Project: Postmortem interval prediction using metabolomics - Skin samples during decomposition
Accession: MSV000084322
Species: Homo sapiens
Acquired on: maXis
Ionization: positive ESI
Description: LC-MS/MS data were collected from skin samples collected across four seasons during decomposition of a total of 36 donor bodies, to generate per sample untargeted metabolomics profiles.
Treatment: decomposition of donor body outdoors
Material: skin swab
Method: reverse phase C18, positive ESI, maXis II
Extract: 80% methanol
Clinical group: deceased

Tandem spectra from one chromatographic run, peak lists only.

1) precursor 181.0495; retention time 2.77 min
124.0687 100
152.0580 53
154.0789 19
165.1175 61
171.0676 77

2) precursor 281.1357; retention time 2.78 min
91.0571 6
93.0328 5
107.0429 8
109.0960 5
122.9818 6
127.0719 5
139.1419 6
149.1299 6
157.1216 6
163.1423 5
165.0955 10
171.0709 7
171.1427 6
179.0943 5
183.1022 5
185.1188 6
195.1701 7
205.1214 7
207.1103 7
209.0820 6
215.0699 5
234.0892 7
247.1270 5
247.2320 7
263.2322 11
264.1613 8
265.1367 6
281.1386 100

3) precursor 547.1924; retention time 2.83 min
133.0867 10
177.1132 3
178.1072 3
184.0528 3
223.1038 2
233.0756 14
251.1332 3
263.1414 2
267.1152 3
269.1237 3
283.1459 5
284.1533 5
287.0757 2
305.1391 3
335.1418 3
336.9725 2
337.0476 13
337.1046 100
337.1665 3
338.1098 24
339.1157 3
343.0957 2
348.1514 2
365.1366 7
373.9693 3
481.1552 2
501.2646 2
545.2054 5

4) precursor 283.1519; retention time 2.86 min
85.1145 25
123.0369 16
129.0943 23
130.9847 15
155.0749 14
155.1025 31
163.0160 17
167.0676 28
171.0540 15
171.1349 18
181.0454 100
181.1362 19
181.9911 15
182.0632 21
183.1106 26
187.0742 14
201.0067 25
212.0999 16
216.0212 14
223.1246 21
226.9770 14
243.1087 21
245.2237 15
247.1340 25
260.0052 14
265.1333 33
265.2329 16
266.1524 32

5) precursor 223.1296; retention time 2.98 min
133.1475 7
149.0508 8
163.0806 9
167.1060 4
178.0610 6
181.0573 4
190.0280 7
195.0583 8
197.0134 3
199.0611 3
201.0732 5
206.0959 4
207.0310 2
207.0866 6
207.1446 6
214.1302 6
220.9649 3
223.1314 100

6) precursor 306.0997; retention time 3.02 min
145.0276 59
169.0835 54
172.0788 77
186.0535 49
199.0459 40
204.9723 26
215.0149 54
245.1140 54
246.0734 62
253.0082 61
257.1060 79
258.0547 100
258.7274 63
260.0957 74
265.0625 57
265.1264 35
273.0945 59
284.9706 31
287.1712 51
289.1395 99
289.1859 33
303.1890 85

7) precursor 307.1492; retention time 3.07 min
106.0228 2
118.0794 3
178.9987 2
183.0643 3
193.0854 3
209.1064 3
226.1244 2
227.0703 4
231.0959 3
233.0788 2
244.8674 3
247.1075 4
263.0667 2
263.1024 5
267.0976 2
267.1287 4
270.0713 4
288.1026 2
290.1283 2
291.0988 4
291.1579 3
291.1942 2
291.8475 2
294.3686 2
305.1109 18
305.1985 2
305.2382 4
307.1494 100

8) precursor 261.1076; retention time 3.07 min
125.0218 5
137.0952 4
147.1174 7
166.1296 4
179.1136 5
205.0852 8
208.1325 5
224.1404 8
225.1491 15
226.1570 5
227.0691 7
227.1318 8
243.1684 6
244.1504 7
251.0876 6
261.1080 100

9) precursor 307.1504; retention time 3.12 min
111.0476 2
139.0778 2
145.0413 2
147.0685 2
149.0568 2
153.0639 3
155.1110 1
166.0619 1
181.0470 2
185.1174 1
207.0714 1
225.9847 2
237.0324 1
245.0652 2
249.0821 2
263.1544 2
265.0144 2
271.1429 2
286.0542 1
287.1926 2
289.1149 1
289.1617 2
292.0882 1
297.1012 2
305.1204 4
305.1560 2
305.1981 2
307.1504 100

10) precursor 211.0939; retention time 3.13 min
83.0475 6
93.0637 7
95.0651 5
105.0120 5
105.0311 11
106.0391 7
141.0869 5
148.9894 5
149.0116 5
149.0424 15
149.0615 38
150.0708 7
167.0343 4
167.0762 7
195.1099 6
211.0940 100

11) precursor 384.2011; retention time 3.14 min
161.1152 40
164.0725 48
167.0736 43
171.0692 36
177.1158 45
185.1183 68
187.0964 48
191.0589 58
195.0991 33
211.1029 48
219.1661 40
221.1363 44
224.0955 36
225.0690 33
233.1318 40
257.0477 48
267.1001 44
289.1650 35
309.0671 39
347.1188 36
354.1227 45
361.2542 37
365.1551 37
365.1918 68
381.1817 40
382.1398 81
382.1893 100
382.2268 75

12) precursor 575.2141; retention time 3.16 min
91.0531 6
126.0535 7
181.0510 11
185.1174 9
207.0438 10
245.9653 7
259.0921 9
261.0703 8
261.1009 19
262.1161 11
263.1245 13
265.1425 9
273.9606 6
292.9996 6
307.1705 7
315.0524 7
335.1794 10
337.0993 93
338.1001 16
339.1040 9
340.1207 6
349.2645 7
363.1516 8
365.1322 100
366.1158 17
366.1432 18
375.0959 6
416.9284 7

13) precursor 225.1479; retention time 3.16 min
79.0564 8
105.0408 5
107.0488 6
111.1088 7
125.0630 7
137.0785 5
137.0993 8
145.1095 7
146.1019 11
150.1050 8
167.0724 8
191.0589 8
192.0260 9
197.1904 6
207.1086 10
207.1368 16
209.0792 5
209.1243 16
225.1456 100

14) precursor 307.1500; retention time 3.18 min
99.0453 7
135.0118 4
143.1063 5
167.0698 4
172.1097 6
175.0330 8
191.1460 3
207.1464 4
221.1296 5
227.1097 5
228.0910 5
229.0857 3
230.0804 4
230.8188 4
231.1216 3
245.0438 5
249.0107 6
249.1791 4
260.0870 4
284.9896 3
287.0988 3
289.1529 3
290.0339 4
290.0959 4
290.1432 5
291.1085 3
303.1319 5
307.1470 100

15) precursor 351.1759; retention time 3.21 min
121.0658 3
149.0607 6
151.0826 6
162.9778 4
181.0602 4
184.1100 5
185.1234 4
203.1892 6
209.0808 5
213.0520 4
223.1320 4
231.1438 3
233.0756 4
233.1308 4
241.0960 5
245.1161 4
254.0150 3
279.0755 4
289.1327 4
295.1344 5
320.1199 4
332.1111 4
333.1835 10
335.1349 4
349.0842 4
349.1419 15
349.1990 17
351.1728 100

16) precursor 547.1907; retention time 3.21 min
153.0417 2
181.0502 5
185.1166 3
215.0584 2
231.0735 2
233.0800 10
233.1204 4
248.0745 2
291.0437 2
296.1497 3
307.1262 2
337.1013 100
337.1590 3
338.1116 13
339.0335 2
339.1134 9
365.1309 4
495.3083 2

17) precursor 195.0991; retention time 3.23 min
95.0794 9
134.0982 8
140.9437 5
149.0999 11
173.0628 12
195.0969 100

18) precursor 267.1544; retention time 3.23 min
127.0750 13
128.0632 10
149.1433 13
163.0507 7
174.0636 12
175.0760 5
187.0767 10
189.1654 8
191.0895 11
197.1270 11
207.1069 10
215.0204 8
227.0324 7
227.1020 7
231.1287 10
235.0540 9
237.0657 15
238.1023 8
244.0401 12
245.0281 5
247.2500 6
249.0741 9
249.1125 10
250.0803 8
251.1487 5
258.0797 7
265.1361 21
267.1531 100

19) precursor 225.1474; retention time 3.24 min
109.0638 9
111.0658 11
121.1088 18
125.0576 13
139.0691 14
149.0795 13
150.0721 12
151.0989 15
161.0914 17
166.1261 11
167.0213 5
167.0878 12
177.0504 9
177.1361 16
179.0407 17
186.9576 8
189.0938 10
191.1033 8
196.9900 12
197.1060 7
207.1086 15
207.1393 5
209.0842 6
209.1783 12
222.0878 10
225.1441 100

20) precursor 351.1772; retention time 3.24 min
139.0455 12
152.1075 11
167.1122 9
197.0145 9
203.0536 11
215.0997 10
221.0705 12
223.1371 13
230.0371 15
233.0616 9
237.1047 12
249.1424 13
253.1205 10
267.1602 9
277.1467 10
285.1477 9
289.0270 12
289.1481 8
293.1322 9
297.0625 11
317.1250 10
317.1865 10
328.1576 13
333.1566 21
333.2084 8
335.1808 11
349.1952 25
351.1732 100

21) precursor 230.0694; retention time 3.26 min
105.0328 100
106.0341 10
119.0030 8
144.1037 5
145.0197 5
149.0518 19
150.0306 6
150.0637 34
151.0647 11
160.9907 48
163.0279 13
179.0013 13
197.0128 52
197.9808 7
198.0098 6
200.9941 6
204.0941 8
207.0107 5
207.0558 21
208.0466 7
211.0915 7
211.1206 6
212.1019 5
213.1039 12
215.0215 67
216.0041 5
225.0648 11
230.0679 39

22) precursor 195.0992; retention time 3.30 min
117.0630 4
135.0824 4
151.1006 4
153.0130 5
176.0604 3
191.0260 6
195.0977 100

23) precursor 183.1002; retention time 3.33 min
95.0769 12
99.0801 6
100.0355 11
111.0760 9
141.9454 12
159.9701 6
161.1103 10
164.1077 10
183.0987 100

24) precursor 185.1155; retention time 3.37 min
97.0666 9
99.0725 10
105.0325 9
124.0831 7
129.9563 9
140.1090 8
149.1312 3
161.0712 7
163.1188 5
185.1119 100

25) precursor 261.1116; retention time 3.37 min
123.1121 60
125.0974 79
205.0619 81
207.1698 48
219.0558 27
220.0201 56
221.0730 58
227.1718 95
243.2019 75
244.0850 100
250.0548 16

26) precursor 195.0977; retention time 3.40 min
95.0362 11
111.0789 10
119.0850 7
133.0443 11
135.0446 12
167.1043 10
179.0989 2
195.0942 100

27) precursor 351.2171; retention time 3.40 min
121.1067 3
133.0219 2
153.0251 2
167.0680 3
173.2065 2
180.0732 2
195.0965 2
209.0657 3
235.0495 3
235.0959 11
236.0883 3
251.1314 4
251.1579 2
277.0894 2
284.0621 2
289.1450 3
290.0923 2
293.1346 7
293.2560 2
313.1519 2
319.1393 2
329.1815 2
333.1744 2
333.2075 5
347.1263 4
349.1242 2
349.1656 9
351.2137 100

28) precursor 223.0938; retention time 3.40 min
113.0614 27
124.0084 17
125.0527 22
150.0869 15
163.0340 21
163.1013 15
164.0881 8
176.1113 14
177.0866 10
179.0040 19
181.1239 17
187.1056 45
205.1214 19
207.1458 18
215.0855 17
223.0902 100

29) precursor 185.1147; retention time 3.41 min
97.1011 14
100.9838 2
114.9541 12
127.0854 7
145.1033 8
163.0920 11
163.1171 13
167.1010 18
167.1238 7
172.0495 6
180.2147 3
181.1325 6
185.1109 100

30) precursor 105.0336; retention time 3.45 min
105.0147 15
105.0341 100
105.0526 13
105.0734 15

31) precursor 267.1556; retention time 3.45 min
95.0909 11
105.0304 7
151.0747 7
152.0883 13
166.0648 7
173.0625 9
173.1022 7
189.1260 7
191.1027 7
203.0823 8
215.0190 6
248.1731 5
249.0963 4
249.1417 5
250.0985 6
250.2162 7
267.1542 100

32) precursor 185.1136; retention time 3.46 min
97.0489 6
149.9761 6
163.1149 14
163.9104 3
179.0964 7
181.0427 6
183.2067 4
185.1140 100

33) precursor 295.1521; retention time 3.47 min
103.0402 5
123.0769 9
137.0942 5
154.9908 6
157.0950 7
171.0864 6
177.0966 5
181.0837 4
185.0929 6
201.1274 5
215.0128 9
219.1088 8
225.0646 5
237.1502 5
240.1235 5
245.0686 4
261.1291 9
265.1078 5
273.0677 4
275.1132 5
277.0850 8
277.2265 7
279.1539 7
279.2443 5
285.0729 6
293.1919 5
293.2101 6
295.1514 100

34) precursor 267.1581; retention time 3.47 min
121.0988 11
145.1126 9
153.0930 8
165.1290 9
167.1405 8
168.1065 8
197.1480 11
209.1070 7
224.1319 9
226.0444 5
231.1345 16
233.1493 6
248.1590 8
249.0099 2
249.1230 7
250.1244 10
267.1546 100

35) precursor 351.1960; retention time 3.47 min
93.0671 9
107.0026 15
121.0609 15
123.0755 19
137.0203 11
143.0901 11
163.0728 11
167.0705 11
186.1139 10
213.1166 11
215.0450 9
245.0839 11
251.1314 12
260.2206 13
277.1437 9
296.0197 12
307.1907 12
313.1447 10
317.1638 9
320.0421 11
331.2574 14
333.1164 16
335.1300 12
335.1604 10
335.1866 30
349.1079 14
349.1540 42
349.1994 100

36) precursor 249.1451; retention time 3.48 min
107.0799 5
123.0832 5
123.1016 5
124.0861 4
145.0081 5
149.1023 7
166.1216 1
181.0798 4
204.0172 5
207.0732 4
215.0173 5
231.0860 5
245.0718 7
249.1452 100

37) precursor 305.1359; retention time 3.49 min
98.9775 4
108.0926 9
123.9747 6
131.0856 5
151.1129 9
153.0554 5
177.0913 4
182.1052 4
185.1553 5
203.1676 4
209.1434 8
215.0134 4
229.1075 5
234.1557 6
243.0721 5
247.0642 8
261.1218 5
261.1566 6
264.0498 5
274.1143 6
277.0975 9
278.1102 4
283.0483 11
285.1526 5
287.1480 8
289.1733 5
303.1197 14
305.1339 100

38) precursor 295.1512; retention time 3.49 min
97.0649 91
125.0479 59
135.1114 78
155.0877 40
159.1133 53
181.1045 72
195.1001 41
197.1240 54
208.0605 89
209.0991 42
211.1534 55
218.1568 58
230.1762 89
231.1654 41
234.0875 71
234.1469 49
249.1517 54
250.1478 77
259.0916 47
277.1003 90
277.1509 45
277.1998 55
279.2423 45
285.0591 59
287.0644 40
293.1135 100
293.1691 94
293.2072 55

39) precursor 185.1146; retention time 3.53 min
85.0297 5
93.0774 10
97.0715 8
121.0893 4
123.1160 9
127.0322 6
138.0811 6
139.1082 14
160.0585 6
163.1135 14
167.0906 5
181.1280 5
181.9551 8
185.1127 100

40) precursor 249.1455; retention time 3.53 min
105.0668 5
160.0514 3
167.0664 1
169.0506 3
179.0004 2
181.0875 4
191.0773 2
200.0533 3
207.0985 4
212.1277 2
218.0515 4
231.0994 3
232.1330 3
233.0809 4
233.1478 4
249.1450 100

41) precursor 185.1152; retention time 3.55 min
101.1023 11
111.0798 11
139.1116 16
140.1246 4
141.0593 7
162.0507 10
162.9701 6
163.0991 7
163.1137 7
167.1012 14
178.9889 5
179.0776 7
181.1109 7
181.9561 7
185.1149 100

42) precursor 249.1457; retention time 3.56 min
96.0849 8
121.0965 7
129.0503 7
143.1003 4
162.0258 7
169.1040 8
175.0802 3
192.0147 3
207.0997 12
208.0991 5
235.2107 2
245.0371 3
249.1436 100

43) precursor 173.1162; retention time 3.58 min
93.0710 16
95.0506 11
95.0856 100
96.0912 14
113.0694 17
113.0970 84
120.0804 16
120.9125 4
122.0201 11
137.1038 66
150.0149 18
155.1080 46
161.0413 17
167.9397 19
173.1198 28

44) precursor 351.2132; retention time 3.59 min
95.0446 4
99.0473 6
101.0405 7
105.0342 4
109.0594 6
167.0628 6
170.0596 5
179.0716 4
181.0806 7
183.0903 4
198.0969 4
212.1398 6
225.0669 5
235.0384 4
249.1369 4
253.1488 5
289.0971 5
293.1133 4
293.1776 5
315.0589 4
327.0606 4
333.1572 4
333.2026 11
333.3056 4
349.1544 32
349.1956 100
349.2724 4
351.2117 68

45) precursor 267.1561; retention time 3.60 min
85.1003 8
101.0968 11
106.0352 11
165.0933 11
183.1016 8
189.1303 9
191.1398 7
191.1785 10
192.0871 7
193.1233 10
207.0954 7
215.1133 5
222.1825 5
223.1024 8
225.9900 6
233.0671 7
239.1070 11
240.0637 8
245.0406 5
249.1100 9
249.1534 11
250.0995 6
250.1637 8
251.1996 5
263.0580 10
263.0879 7
265.2340 5
267.1559 100

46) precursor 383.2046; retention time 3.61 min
105.0662 28
123.0428 80
125.1518 39
149.0647 29
177.1303 27
181.0838 32
183.1010 41
185.0865 33
193.0859 52
209.1198 25
211.0935 30
215.1711 42
219.0920 27
223.0961 40
229.0748 29
239.0739 32
241.1000 32
258.1646 36
261.1064 35
265.1523 27
295.1390 29
299.1263 30
328.1940 28
347.0979 38
364.2136 44
381.1575 43
381.1976 45
381.2303 100

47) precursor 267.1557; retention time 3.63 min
83.0437 11
107.0782 11
111.0736 6
123.0731 9
141.0782 10
147.1150 12
156.9818 15
162.0998 11
169.1253 11
173.1319 8
179.0991 5
189.1204 6
205.0848 14
216.0067 7
217.9576 6
226.1057 8
231.1462 9
233.0385 13
235.0945 8
248.1710 5
249.1125 23
249.1480 4
251.0938 6
251.2309 14
263.0963 7
265.2397 8
267.1537 100

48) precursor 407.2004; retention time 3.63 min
98.9864 9
105.0186 7
137.0925 8
138.0576 7
165.0896 8
178.0994 9
193.0936 7
195.1148 7
205.0918 7
215.0831 10
225.0745 12
231.0580 8
232.0623 7
233.1131 11
251.0780 12
251.1174 28
252.1352 9
263.1324 9
293.1407 22
294.1440 8
337.1023 8
338.1146 15
357.1420 8
386.1074 7
391.2198 12
405.1920 43
405.2562 10
407.2035 100

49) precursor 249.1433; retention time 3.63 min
83.0858 7
91.0568 12
123.0847 8
169.0864 7
217.0778 8
218.1490 10
231.0304 12
231.1017 11
249.1404 100

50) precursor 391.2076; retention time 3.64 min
149.0564 10
165.0973 9
175.1403 11
177.0884 11
197.0257 8
199.0635 8
211.1311 9
221.1015 8
224.0829 8
227.0292 8
231.1307 12
233.0811 42
235.0685 8
243.1158 10
246.1383 9
251.2095 8
299.1040 14
305.0991 8
311.1024 8
345.1310 10
357.1330 10
364.0701 9
373.1680 16
389.0953 9
389.1532 8
389.1926 21
389.2628 13
391.2103 100

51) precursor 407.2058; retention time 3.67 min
118.0597 6
167.0582 4
193.0808 5
210.1631 7
211.1515 6
213.1301 5
249.1102 6
251.1252 52
263.0934 6
263.1158 6
267.1707 7
275.1070 5
279.1476 5
285.1104 5
293.1279 11
294.1414 8
337.1062 9
341.1909 6
347.0923 8
348.1089 5
357.2425 5
363.1805 6
364.1155 5
373.1596 6
376.1668 5
405.1826 17
405.2293 14
407.2005 100
